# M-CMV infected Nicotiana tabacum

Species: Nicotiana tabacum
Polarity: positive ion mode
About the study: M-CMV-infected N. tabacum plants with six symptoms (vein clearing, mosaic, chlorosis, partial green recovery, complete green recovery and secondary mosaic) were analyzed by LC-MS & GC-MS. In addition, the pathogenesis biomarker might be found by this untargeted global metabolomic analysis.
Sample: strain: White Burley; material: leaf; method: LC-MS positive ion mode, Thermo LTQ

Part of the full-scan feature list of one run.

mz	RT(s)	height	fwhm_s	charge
938.0	337	1.9e4	9	-
776.5	337	1.8e4	19	-
986.2	337	1.8e4	3	-
826.0	337	1.8e4	6	-
366.6	337	1.8e4	1	-
778.6	337	1.6e4	1	-
512.5	337	1.6e4	4	-
314.3	337	1.5e4	6	-
820.0	337	1.5e4	3	-
556.6	337	1.5e4	2	-
923.0	337	1.5e4	13	-
858.7	337	1.5e4	5	-
707.8	337	1.4e4	4	1
927.7	337	1.4e4	8	-
888.6	337	6.7e4	9	1
309.2	337	3.7e4	2	-
518.5	337	3.5e4	1	-
865.6	337	3.1e4	3	-
844.7	337	2.7e4	4	-
424.4	337	2.5e4	3	-
934.8	337	2.3e4	2	1
429.6	337	1.9e4	3	-
928.8	337	1.9e4	3	-
395.4	337	1.8e4	6	-
357.3	337	1.4e4	4	-
286.4	337	1.4e4	4	-
292.2	338	5.6e4	2	-
991.8	338	3.8e4	3	1
496.5	338	3.5e4	2	1
372.3	338	3.2e4	4	1
336.3	338	2.7e4	2	-
297.3	338	2.6e4	2	-
377.5	338	2.2e4	3	-
894.4	338	1.9e4	4	-
345.5	338	1.6e4	3	-
341.5	338	1.5e4	4	-
943.8	338	1.4e4	8	-
330.2	338	3.6e4	2	-
766.7	338	3.3e4	3	-
296.0	338	2.3e4	2	-
338.4	338	1.3e4	8	-
346.2	339	5.5e4	5	-
801.7	339	2.9e4	3	-
209.2	339	1.9e4	12	-
394.4	339	1.7e4	8	-
818.8	339	1.5e4	8	-
615.7	339	1.4e4	3	-
725.8	339	1.4e4	3	-
270.5	339	4.7e4	2	-
731.7	339	4.1e4	3	1
311.3	339	3.2e4	2	-
449.6	339	2.9e4	3	-
784.7	340	3.9e4	5	-
427.4	340	3.4e4	2	1
743.7	340	2.3e4	5	-
821.4	340	2.2e4	1	-
744.7	340	1.9e4	5	-
295.7	341	2.3e4	3	-
912.9	341	2.3e4	3	-
976.6	341	1.7e4	7	-
878.5	341	1.7e4	2	-
339.5	341	1.5e4	6	-
844.6	341	2.0e4	2	-
819.7	341	1.7e4	5	-
792.5	341	7.0e4	3	1
413.3	341	4.5e4	2	-
705.8	341	3.5e4	14	1
350.4	341	2.5e4	5	-
806.8	341	2.2e4	9	1
122.2	341	2.1e4	16	-
838.7	341	2.1e4	6	-
124.0	341	1.8e4	4	-
417.5	341	1.7e4	4	-
929.6	341	1.4e4	4	-
926.7	341	1.4e4	4	-
728.6	341	1.3e4	8	-
621.6	341	1.3e4	2	-
271.3	342	4.7e4	4	-
785.7	342	4.7e4	3	1
931.8	342	3.3e4	11	-
902.8	342	2.6e4	14	-
349.5	342	2.3e4	4	-
105.0	342	1.8e4	5	-
983.0	342	1.4e4	9	1
300.4	342	6.3e4	2	-
381.4	342	2.5e4	2	-
322.4	342	2.2e4	3	-
836.9	342	2.0e4	3	-
345.5	342	1.3e4	6	-
928.6	342	1.3e4	5	-
832.1	343	6.3e4	5	-
910.7	343	3.3e4	7	-
824.7	343	2.9e4	6	-
767.1	343	1.6e4	4	-
997.6	343	1.5e4	4	-
941.6	343	1.5e4	3	-
286.6	343	1.3e4	5	-
829.8	343	7.2e4	3	1
600.6	343	3.2e4	4	-
893.9	343	2.1e4	5	-
290.3	343	2.0e4	3	-
859.7	343	2.0e4	20	-
938.3	343	2.0e4	3	-
855.6	343	1.7e4	13	-
949.7	343	1.6e4	16	-
921.0	343	1.6e4	9	-
826.4	343	1.6e4	8	-
839.3	343	1.4e4	5	-
289.3	344	6.0e4	2	-
834.3	344	4.9e4	6	1
311.4	344	4.1e4	2	1
900.7	344	3.3e4	25	-
617.8	344	2.4e4	7	1
303.6	344	2.1e4	8	-
853.6	344	2.1e4	8	-
872.6	344	1.9e4	5	-
861.7	344	1.9e4	5	-
665.8	344	1.8e4	3	-
611.7	344	1.8e4	9	-
816.6	344	1.7e4	6	1
940.5	344	1.5e4	9	-
899.1	344	1.3e4	4	-
663.7	344	1.3e4	11	-
815.7	344	1.3e4	4	-
686.2	344	7.2e4	4	1
305.4	344	5.1e4	4	-
833.2	344	5.0e4	5	-
613.5	344	4.3e4	7	-
567.9	344	4.3e4	2	1
863.2	344	2.9e4	4	-
448.3	344	2.5e4	4	-
687.2	344	2.3e4	4	-
688.3	344	2.3e4	5	1
357.5	344	1.9e4	2	-
878.8	344	1.5e4	5	-
740.4	344	1.3e4	3	-
845.7	344	1.3e4	11	-
975.0	345	2.0e4	4	-
981.9	345	1.9e4	8	-
756.6	345	1.8e4	9	-
828.8	345	1.7e4	9	-
975.7	345	4.1e4	4	1
105.3	345	3.9e4	3	-
912.4	345	2.8e4	5	-
447.7	345	1.6e4	5	-
783.8	345	3.5e4	4	-
882.1	345	2.8e4	16	1
827.3	345	2.4e4	2	-
898.7	345	1.9e4	26	-
933.7	345	1.7e4	4	-
981.1	345	1.7e4	9	-
864.2	345	1.4e4	2	-
915.4	346	7.0e4	6	-
282.4	346	6.2e4	2	1
947.8	346	2.9e4	4	1
295.9	346	2.7e4	16	-
919.9	346	2.4e4	8	1
912.7	346	2.1e4	15	-
634.2	346	2.1e4	2	-
946.4	346	2.0e4	3	-
536.2	346	1.7e4	19	-
771.8	346	7.4e4	2	-
612.5	346	7.3e4	7	-
904.0	346	6.6e4	10	-
702.5	346	6.1e4	20	-
421.3	346	5.6e4	2	1
913.7	346	3.3e4	12	-
862.7	346	2.7e4	4	-
879.1	346	2.5e4	7	-
878.0	346	2.4e4	11	-
944.2	346	2.3e4	4	-
911.3	346	1.9e4	4	-
945.7	346	1.9e4	3	-
614.6	346	1.8e4	12	-
922.0	346	1.8e4	4	-
313.4	346	1.8e4	3	-
551.5	346	1.8e4	2	-
599.6	346	1.7e4	7	-
750.8	346	1.3e4	2	-
914.4	347	6.1e4	8	-
822.0	347	3.7e4	4	-
999.1	347	2.2e4	4	-
951.9	347	1.5e4	9	1
797.8	347	2.9e4	3	-
938.8	347	2.5e4	4	-
819.9	347	2.1e4	3	-
899.9	347	1.9e4	4	-
860.8	347	1.8e4	15	-
400.3	347	1.7e4	3	-
197.3	347	1.6e4	8	-
270.6	347	1.6e4	6	-
781.6	347	1.5e4	6	-
971.7	347	1.3e4	4	-
972.7	347	1.3e4	6	-
601.5	348	6.4e4	2	1
827.8	348	3.7e4	9	-
379.4	348	1.7e4	9	-
856.6	348	1.6e4	4	-
973.9	348	3.1e4	2	-
980.0	348	2.7e4	4	1
851.8	348	2.6e4	6	-
906.1	348	2.4e4	3	-
294.9	348	2.1e4	4	-
781.9	348	1.9e4	6	-
584.6	349	2.5e4	3	1
844.7	349	2.2e4	5	-
825.8	349	2.0e4	4	-
867.9	349	1.3e4	13	-
904.5	349	3.9e4	4	1
918.7	349	2.7e4	4	-
882.7	349	2.3e4	7	1
855.0	349	1.8e4	5	-
656.7	349	1.7e4	5	-
340.6	349	1.6e4	3	-
964.8	349	1.6e4	3	-
379.6	349	1.4e4	5	-
609.6	349	1.3e4	9	-
779.8	349	6.8e4	6	1
848.8	349	4.2e4	12	-
374.3	349	2.3e4	4	1
974.8	349	2.0e4	5	-
970.0	349	1.5e4	6	-
716.2	349	1.3e4	5	-
890.4	350	6.3e4	12	-
930.4	350	2.3e4	5	-
548.0	350	1.3e4	3	-
935.8	350	4.9e4	5	-
678.8	350	1.5e4	8	-
914.6	351	6.5e4	7	-
936.7	351	5.3e4	5	1
879.5	351	4.1e4	5	-
929.6	351	1.6e4	2	-
829.4	351	1.4e4	5	-
839.6	351	1.3e4	6	-
911.9	351	2.4e4	20	-
408.3	351	1.6e4	3	-
228.2	351	1.6e4	6	-
365.4	351	1.5e4	5	-
244.2	351	1.3e4	7	-
360.2	352	4.5e4	4	1
885.2	352	3.8e4	5	-
765.8	352	3.6e4	9	-
808.0	352	3.5e4	2	-
295.3	352	2.6e4	3	-
816.8	352	1.9e4	2	-
366.6	352	1.8e4	3	-
429.5	352	6.2e4	3	1
895.9	352	2.6e4	18	-
924.9	352	2.5e4	5	1
464.0	352	2.3e4	3	1
923.8	352	1.6e4	7	-
469.6	352	1.3e4	3	-
904.2	353	5.3e4	4	-
776.2	353	3.6e4	4	-
666.4	353	3.4e4	12	-
463.7	353	3.2e4	3	-
278.5	353	3.1e4	3	-
852.7	353	2.5e4	5	-
322.5	353	2.2e4	2	-
826.5	353	2.1e4	8	-
924.0	353	1.9e4	6	-
939.6	353	1.7e4	13	-
966.8	353	1.4e4	10	-
159.0	353	4.3e4	16	-
179.5	353	2.0e4	2	-
934.5	353	1.9e4	5	-
922.1	353	1.9e4	5	-
637.7	353	1.6e4	4	-
367.5	354	2.3e4	2	-
940.6	354	2.2e4	9	-
873.9	354	2.2e4	9	-
362.3	354	1.9e4	2	-
642.1	354	1.8e4	3	-
300.4	354	1.5e4	8	-
935.0	354	1.4e4	9	-
906.0	354	3.2e4	8	-
638.5	354	2.7e4	17	-
431.4	354	2.6e4	3	-
853.0	354	2.6e4	2	-
985.4	354	1.6e4	4	-
699.3	354	1.6e4	4	-
929.9	354	1.4e4	7	-
786.8	354	3.4e4	7	-
471.7	354	2.3e4	2	-
937.9	354	2.0e4	1	-
919.1	354	1.9e4	2	-
928.5	354	1.3e4	11	-
805.9	355	5.0e4	5	-
855.0	355	1.7e4	3	-
788.8	355	1.7e4	11	-
894.5	355	1.4e4	4	-
639.5	355	1.8e4	4	-
704.8	355	1.5e4	4	-
432.3	355	1.3e4	5	1
811.8	356	7.1e4	4	1
550.8	356	4.2e4	2	-
904.8	356	3.3e4	3	-
653.6	356	2.8e4	2	1
917.8	356	3.0e4	4	-
975.6	356	2.6e4	6	-
847.8	356	1.9e4	5	-
643.7	356	1.8e4	7	-
682.8	356	1.7e4	3	-
288.3	356	1.7e4	6	-
978.6	356	1.5e4	5	-
685.9	356	1.4e4	12	-
636.7	356	1.3e4	12	-
663.5	357	5.9e4	7	1
834.7	357	3.3e4	14	-
967.9	357	2.7e4	5	1
913.8	357	2.5e4	4	-
679.6	357	1.9e4	3	-
640.4	357	1.9e4	4	-
705.1	357	1.6e4	2	-
863.6	357	1.5e4	3	-
374.2	357	1.3e4	4	-
160.4	357	2.8e4	2	-
856.9	357	2.0e4	16	-
883.2	357	1.7e4	5	-
645.8	357	1.5e4	3	1
930.9	357	1.5e4	6	-
806.8	358	5.8e4	5	1
904.0	358	4.9e4	3	1
808.8	358	3.8e4	2	1
685.5	358	2.9e4	5	-
878.8	358	2.5e4	6	-
684.0	358	2.4e4	4	-
682.4	358	2.3e4	3	-
836.5	358	1.8e4	5	-
623.7	358	1.4e4	4	-
662.4	358	1.4e4	4	-
961.8	358	5.6e4	3	1
376.2	358	4.8e4	2	-
784.8	358	4.2e4	4	1
782.6	358	3.4e4	8	1
381.5	358	2.9e4	2	-
787.9	358	2.7e4	3	-
939.1	358	2.5e4	3	-
852.2	358	2.5e4	8	-
306.4	358	2.1e4	2	-
815.6	358	2.0e4	3	-
976.6	358	2.0e4	5	-
369.5	358	1.9e4	3	-
855.8	358	1.7e4	2	-
921.9	358	1.7e4	7	-
861.7	358	1.3e4	4	-
640.0	359	2.5e4	3	-
683.0	359	2.3e4	2	-
956.2	359	2.3e4	7	-
884.9	359	1.5e4	2	-
865.4	360	5.5e4	5	1
613.7	360	5.4e4	3	1
775.0	360	3.0e4	3	-
956.7	360	2.1e4	4	1
233.8	360	1.3e4	2	-
413.5	360	5.4e4	3	1
407.7	360	2.7e4	3	1
866.8	360	2.2e4	4	-
310.4	360	2.0e4	3	-
932.8	361	2.1e4	6	-
800.8	361	6.8e4	4	1
699.8	361	5.8e4	7	-
371.4	361	3.1e4	2	-
663.1	361	1.8e4	2	-
777.4	361	1.7e4	3	1
567.7	361	1.4e4	2	-
642.5	361	1.3e4	4	-
387.6	361	5.1e4	3	-
393.4	361	2.8e4	3	1
912.8	361	2.2e4	2	-
774.6	361	1.7e4	5	-
271.3	361	1.7e4	4	-
744.5	361	1.6e4	2	-
958.6	361	1.3e4	2	-
733.8	362	4.4e4	3	-
449.2	362	3.8e4	2	1
658.4	362	3.7e4	3	1
736.2	362	3.4e4	2	-
770.9	362	2.5e4	3	-
516.9	362	1.6e4	2	-
842.6	362	1.3e4	2	-
443.5	362	1.3e4	3	-
914.2	362	3.4e4	3	-
732.6	362	3.2e4	3	-
806.7	362	2.4e4	2	-
938.2	362	2.4e4	5	-
379.3	362	2.1e4	5	-
942.6	362	1.5e4	3	-
768.7	362	1.3e4	4	-
863.8	363	1.9e4	7	-
896.0	363	1.8e4	13	-
857.8	363	1.5e4	5	-
974.2	363	1.5e4	4	1
959.8	363	1.4e4	5	-
787.9	363	1.4e4	5	-
602.5	363	6.3e4	3	1
607.7	363	3.2e4	4	-
905.0	363	3.1e4	3	-
891.5	364	3.9e4	7	-
834.7	364	2.3e4	11	-
